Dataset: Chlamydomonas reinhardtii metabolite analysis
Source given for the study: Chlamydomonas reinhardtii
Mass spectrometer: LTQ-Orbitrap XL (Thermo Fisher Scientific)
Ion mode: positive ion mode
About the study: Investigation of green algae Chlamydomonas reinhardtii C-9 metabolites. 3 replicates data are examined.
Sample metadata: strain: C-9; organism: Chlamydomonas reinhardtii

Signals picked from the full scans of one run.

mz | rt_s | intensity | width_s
170.0812 | 675 | 1.4e5 | 19
412.6750 | 675 | 4.7e4 | 27
393.2131 | 675 | 4.3e4 | 19
474.6575 | 675 | 3.4e4 | 16
1597.8326 | 675 | 3.4e4 | 16
1600.8201 | 677 | 5.2e4 | 24
235.1859 | 680 | 1.1e5 | 72
570.3249 | 680 | 1.0e5 | 95
378.0429 | 680 | 6.9e4 | 108
1226.8187 | 680 | 4.6e4 | 19
1123.7171 | 680 | 3.8e4 | 47
673.3336 | 680 | 3.4e4 | 17
1146.7539 | 683 | 1.8e5 | 37
413.6649 | 683 | 1.5e5 | 27
1132.7387 | 683 | 8.5e4 | 34
411.4539 | 683 | 6.7e4 | 43
312.1916 | 683 | 5.3e4 | 24
415.6991 | 683 | 5.1e4 | 20
831.3353 | 683 | 3.8e4 | 42
419.6467 | 683 | 3.6e4 | 24
552.3549 | 683 | 3.3e4 | 24
650.3269 | 687 | 1.7e5 | 30
843.4540 | 687 | 1.7e5 | 27
632.3612 | 687 | 1.3e5 | 17
547.9352 | 687 | 9.3e4 | 51
1170.5439 | 687 | 4.0e4 | 15
320.1240 | 687 | 3.5e4 | 15
258.0906 | 687 | 3.3e4 | 17
246.1448 | 690 | 1.9e5 | 16
268.1267 | 690 | 7.3e4 | 14
1035.5360 | 690 | 5.2e4 | 22
818.4122 | 690 | 4.5e4 | 188
317.1819 | 690 | 3.9e4 | 17
361.2081 | 690 | 3.4e4 | 30
221.0921 | 692 | 1.2e5 | 13
840.3489 | 692 | 9.8e4 | 13
848.4878 | 692 | 7.1e4 | 37
652.3415 | 692 | 5.8e4 | 27
383.1899 | 692 | 4.7e4 | 16
366.2849 | 692 | 4.3e4 | 21
159.1128 | 692 | 3.9e4 | 31
468.2426 | 692 | 3.5e4 | 15
339.1638 | 692 | 3.2e4 | 17
279.1338 | 694 | 2.0e5 | 18
200.0488 | 694 | 1.8e5 | 24
1253.5310 | 694 | 1.1e5 | 22
612.2897 | 694 | 9.0e4 | 30
213.1233 | 694 | 7.0e4 | 15
1080.2178 | 694 | 6.7e4 | 40
1217.5543 | 694 | 6.4e4 | 15
446.2606 | 694 | 5.6e4 | 21
609.2540 | 694 | 5.1e4 | 26
818.2603 | 694 | 4.2e4 | 21
1081.5537 | 694 | 3.8e4 | 23
554.2636 | 694 | 3.7e4 | 51
936.5037 | 694 | 3.7e4 | 15
608.2729 | 694 | 3.4e4 | 37
571.3282 | 694 | 3.3e4 | 58
1709.9692 | 697 | 2.0e5 | 15
218.0594 | 697 | 1.4e5 | 15
286.1760 | 697 | 1.4e5 | 21
167.0128 | 697 | 1.1e5 | 146
852.3021 | 697 | 1.0e5 | 31
304.1866 | 697 | 8.1e4 | 27
579.2700 | 697 | 6.5e4 | 41
609.2618 | 697 | 5.5e4 | 18
1114.5514 | 697 | 4.9e4 | 12
267.1339 | 697 | 4.3e4 | 12
382.1970 | 697 | 4.2e4 | 27
453.2342 | 697 | 4.1e4 | 21
290.1709 | 697 | 3.7e4 | 13
1362.7645 | 697 | 3.6e4 | 27
376.0291 | 697 | 3.5e4 | 52
372.0988 | 697 | 3.3e4 | 13
834.4722 | 699 | 2.0e5 | 39
161.0920 | 699 | 1.1e5 | 13
300.0938 | 699 | 7.1e4 | 15
235.1746 | 699 | 6.9e4 | 76
609.3026 | 699 | 5.9e4 | 30
717.3454 | 699 | 5.2e4 | 18
376.0488 | 699 | 4.1e4 | 54
806.2968 | 699 | 3.5e4 | 70
844.4573 | 702 | 8.1e4 | 39
282.1423 | 702 | 7.8e4 | 13
366.1658 | 702 | 6.2e4 | 15
548.6031 | 702 | 5.1e4 | 70
320.1638 | 702 | 3.8e4 | 13
917.4271 | 702 | 3.7e4 | 28
392.1484 | 702 | 3.4e4 | 13
540.1688 | 702 | 3.2e4 | 20
294.1448 | 705 | 1.7e5 | 18
183.0780 | 705 | 1.1e5 | 11
1080.5519 | 705 | 8.4e4 | 64
562.8377 | 705 | 3.7e4 | 108
316.1866 | 705 | 3.4e4 | 54
242.1498 | 705 | 3.3e4 | 15
616.4072 | 705 | 3.3e4 | 135
1653.5171 | 705 | 3.2e4 | 10
243.1338 | 705 | 3.2e4 | 25
1282.7703 | 707 | 1.8e5 | 15
